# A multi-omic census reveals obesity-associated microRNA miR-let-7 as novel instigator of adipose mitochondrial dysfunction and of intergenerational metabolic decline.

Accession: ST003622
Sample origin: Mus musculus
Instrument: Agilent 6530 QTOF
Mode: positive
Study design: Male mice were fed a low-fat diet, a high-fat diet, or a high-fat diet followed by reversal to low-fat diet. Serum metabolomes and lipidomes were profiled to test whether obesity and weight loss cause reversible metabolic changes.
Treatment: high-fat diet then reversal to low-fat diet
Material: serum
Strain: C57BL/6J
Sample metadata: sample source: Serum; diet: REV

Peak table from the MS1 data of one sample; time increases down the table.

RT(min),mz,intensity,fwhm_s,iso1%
4.87,209.106,9.7e2,1,-
4.87,162.091,7.7e2,2,-
4.87,788.928,7.0e2,2,-
4.87,983.343,3.9e3,2,-
4.87,983.767,3.2e3,3,-
4.87,860.413,1.0e3,1,119
4.87,1006.486,1.0e3,2,-
4.87,253.119,8.6e2,1,-
4.88,860.791,1.3e3,2,-
4.88,965.458,8.8e2,2,-
4.88,354.156,3.3e3,2,-
4.88,116.071,3.0e3,2,-
4.88,395.143,2.2e3,3,-
4.88,1041.669,1.6e3,2,-
4.88,646.774,1.3e3,2,-
4.88,938.314,1.1e3,1,-
4.88,355.154,8.8e2,2,-
4.89,1041.844,1.8e3,2,-
4.89,1004.191,1.8e3,2,-
4.89,627.345,1.4e3,2,-
4.90,206.085,1.5e3,1,-
4.90,1004.344,1.5e3,2,-
4.90,915.720,9.5e2,2,-
4.90,980.627,3.1e3,2,-
4.90,461.153,2.5e3,2,-
4.90,76.041,1.1e3,1,-
4.91,392.253,1.9e3,2,-
4.91,405.040,1.4e3,4,-
4.91,755.153,1.5e3,3,48
4.92,745.198,3.4e3,2,-
4.92,77.039,1.0e3,2,-
4.92,165.090,8.8e2,3,-
4.92,723.211,1.5e3,2,-
4.92,739.183,8.1e2,1,-
4.92,125.000,7.3e2,3,-
4.93,792.335,1.0e3,3,90
4.93,247.108,2.9e3,3,-
4.95,137.133,1.9e3,4,-
4.95,81.069,8.0e2,2,-
4.96,296.151,7.8e2,3,-
4.97,968.294,8.1e2,3,-
4.97,968.501,1.2e3,3,-
4.97,968.909,1.1e3,2,-
4.98,461.154,1.9e3,2,-
4.98,206.082,1.2e3,2,-
4.98,807.427,1.0e3,3,-
4.98,1021.655,9.5e2,3,-
4.98,304.173,2.2e3,2,-
4.98,326.159,1.4e3,2,-
4.98,1021.234,1.0e3,3,-
4.98,807.080,9.8e2,1,101
4.98,807.258,9.4e2,3,105
4.99,505.180,1.6e3,2,-
4.99,893.704,9.6e2,3,-
5.01,855.227,8.1e2,4,-
5.01,77.039,1.7e3,2,-
5.01,225.035,1.3e3,3,-
5.01,337.161,1.0e3,3,-
5.02,843.205,3.4e3,2,36
5.02,827.236,2.7e3,2,49
5.02,449.066,2.5e3,3,-
5.02,124.999,2.3e3,3,-
5.02,165.090,1.1e3,2,-
5.02,225.041,1.0e3,2,-
5.02,169.027,9.0e2,2,-
5.02,455.085,8.4e2,4,-
5.02,147.079,7.3e2,2,-
5.02,419.290,6.9e2,2,-
5.03,845.639,1.4e3,3,-
5.03,846.229,1.3e3,2,-
5.03,867.370,2.2e3,2,60
5.03,845.626,1.6e3,2,-
5.03,845.837,1.5e3,3,-
5.03,549.208,1.3e3,4,-
5.05,505.182,1.6e3,2,-
5.05,258.184,6.9e2,2,-
5.06,141.957,7.2e2,3,-
5.06,122.054,1.3e3,2,-
5.06,673.234,1.1e3,4,-
5.07,100.075,1.7e3,7,-
5.07,171.099,1.1e3,2,-
5.08,260.162,1.5e3,2,-
5.08,247.051,1.2e3,2,-
5.08,114.068,7.9e2,4,-
5.09,937.276,4.1e3,2,41
5.09,493.093,2.7e3,2,-
5.09,125.000,2.6e3,2,-
5.09,931.260,2.4e3,2,55
5.09,915.286,1.6e3,2,54
5.09,165.089,1.5e3,1,-
5.09,169.027,1.1e3,2,-
5.09,77.039,1.0e3,2,-
5.09,381.187,8.9e2,3,-
5.09,98.985,7.0e2,2,-
5.10,330.132,3.2e3,2,-
5.10,122.057,1.2e3,2,-
5.10,499.111,1.2e3,3,-
5.10,137.132,1.1e3,3,-
5.10,290.139,8.1e2,2,-
5.10,972.699,7.9e2,1,-
